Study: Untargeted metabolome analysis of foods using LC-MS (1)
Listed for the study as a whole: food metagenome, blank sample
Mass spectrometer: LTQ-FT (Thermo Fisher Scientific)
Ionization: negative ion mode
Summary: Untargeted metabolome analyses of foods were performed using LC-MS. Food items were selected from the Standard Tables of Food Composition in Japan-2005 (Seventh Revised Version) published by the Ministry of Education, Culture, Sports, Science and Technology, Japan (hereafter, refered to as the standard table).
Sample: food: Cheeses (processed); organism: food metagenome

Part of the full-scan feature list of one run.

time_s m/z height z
1593 711.405 4.6e4 1
1593 499.252 3.2e4 1
1595 484.241 2.5e4 1
1597 833.319 1.3e5 1
1597 247.112 7.9e4 1
1599 446.226 5.5e4 -
1599 804.462 4.5e4 1
1603 1047.560 4.3e4 1
1608 373.173 6.8e4 1
1615 677.337 9.6e4 1
1622 826.385 8.1e4 1
1622 701.293 5.8e4 1
1627 544.273 1.1e5 1
1637 913.463 1.7e5 1
1637 717.404 5.8e4 1
1644 373.173 6.4e4 -
1644 449.216 3.7e4 1
1646 435.246 6.7e4 1
1649 217.119 8.0e4 1
1651 586.284 8.7e4 1
1658 1017.439 5.3e4 1
1658 723.261 2.7e4 1
1666 639.362 4.6e4 -
1671 726.866 3.1e4 2
1673 603.300 6.8e4 1
1675 729.379 7.1e4 -
1675 794.288 4.4e4 1
1678 373.173 6.2e4 -
1678 225.088 2.7e4 1
1682 617.242 8.8e4 1
1682 358.198 4.3e4 -
1684 666.347 2.6e4 1
1687 881.510 3.4e4 1
1691 613.266 8.3e4 -
1691 597.208 7.8e4 1
1691 259.130 5.2e4 -
1691 700.389 3.3e4 1
1697 259.130 1.4e5 -
1700 848.464 3.2e4 1
1702 632.326 3.2e4 1
